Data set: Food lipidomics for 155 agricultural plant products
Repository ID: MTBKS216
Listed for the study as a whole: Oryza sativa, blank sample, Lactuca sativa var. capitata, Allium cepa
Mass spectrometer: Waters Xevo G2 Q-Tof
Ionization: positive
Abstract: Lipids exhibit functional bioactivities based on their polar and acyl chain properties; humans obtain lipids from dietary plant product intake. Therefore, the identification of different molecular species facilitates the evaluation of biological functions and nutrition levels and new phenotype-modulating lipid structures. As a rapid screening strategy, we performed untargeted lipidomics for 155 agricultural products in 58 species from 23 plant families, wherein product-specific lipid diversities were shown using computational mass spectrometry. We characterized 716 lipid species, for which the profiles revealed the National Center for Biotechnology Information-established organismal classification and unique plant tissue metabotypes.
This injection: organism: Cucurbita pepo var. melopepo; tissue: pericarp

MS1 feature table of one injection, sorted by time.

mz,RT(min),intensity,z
551.422,6.79,8.0e2,-
1446.967,6.79,4.8e2,1
1010.793,6.79,3.9e2,-
796.632,6.79,3.1e2,-
693.448,6.79,2.7e2,-
170.132,6.79,9.1e2,-
688.489,6.79,8.7e2,-
671.586,6.79,8.4e2,-
873.611,6.79,6.7e2,-
786.602,6.79,3.2e2,-
900.681,6.79,2.9e2,-
573.473,6.79,2.5e2,-
784.567,6.79,8.4e2,-
672.583,6.79,7.7e2,-
1013.795,6.79,6.1e2,-
436.488,6.79,3.5e2,-
391.332,6.79,3.1e2,-
716.667,6.79,3.1e2,-
129.103,6.79,2.6e2,-
894.552,6.80,8.8e2,-
778.628,6.80,7.5e2,-
553.437,6.80,6.5e2,-
479.518,6.80,5.5e2,-
733.604,6.80,4.3e2,-
438.479,6.80,3.5e2,-
870.629,6.80,2.9e2,-
575.511,6.80,2.4e2,-
1013.763,6.80,8.1e2,1
705.615,6.80,2.8e2,-
862.783,6.80,2.5e2,-
1052.838,6.81,1.1e3,1
892.531,6.81,9.2e2,-
791.528,6.81,8.7e2,1
858.689,6.81,8.2e2,1
742.705,6.81,2.6e2,-
714.520,6.81,8.2e2,-
1460.948,6.81,8.2e2,-
751.598,6.81,7.8e2,-
409.379,6.81,6.8e2,-
712.491,6.81,6.0e2,-
749.632,6.81,5.1e2,-
794.616,6.81,4.9e2,-
1036.845,6.81,4.3e2,-
789.515,6.81,4.2e2,-
708.669,6.81,4.2e2,-
874.583,6.81,3.0e2,-
910.728,6.81,2.6e2,-
670.629,6.82,1.2e3,-
1463.971,6.82,1.2e3,-
860.773,6.82,9.0e2,-
710.489,6.82,6.5e2,-
1467.007,6.82,4.7e2,-
573.490,6.82,4.7e2,-
595.492,6.82,4.0e2,-
1461.972,6.82,3.8e2,-
854.713,6.82,3.2e2,-
892.558,6.83,4.2e2,-
665.612,6.83,3.5e2,-
670.644,6.83,7.1e2,1
778.640,6.83,4.3e2,-
789.555,6.83,3.5e2,-
898.657,6.83,3.5e2,-
853.689,6.83,3.1e2,-
636.584,6.83,3.1e2,-
860.715,6.83,2.4e2,-
1462.954,6.83,1.4e3,-
635.599,6.83,1.1e3,1
751.592,6.83,6.4e2,-
588.546,6.83,5.2e2,-
1445.956,6.83,5.0e2,-
794.633,6.83,4.7e2,-
536.441,6.83,4.0e2,-
796.648,6.83,3.2e2,-
688.571,6.84,1.2e3,-
689.583,6.84,9.1e2,-
1034.807,6.84,4.8e2,-
795.635,6.84,4.8e2,-
427.383,6.84,3.1e2,-
908.272,6.84,5.5e2,-
901.797,6.84,3.9e2,-
908.527,6.84,3.5e2,-
535.437,6.85,1.1e3,-
906.265,6.85,7.8e2,-
886.730,6.85,6.1e2,-
1052.850,6.85,4.8e2,-
861.779,6.85,4.0e2,-
1010.826,6.85,3.9e2,-
713.487,6.85,3.6e2,-
554.445,6.85,2.6e2,-
596.495,6.85,2.5e2,-
552.435,6.85,6.6e2,-
733.592,6.85,4.3e2,-
1448.990,6.85,3.1e2,-
207.155,6.85,2.9e2,-
111.115,6.85,2.5e2,-
695.453,6.85,2.5e2,-
1035.811,6.86,5.5e2,-
779.629,6.86,4.1e2,-
413.797,6.86,3.7e2,-
568.438,6.86,3.7e2,-
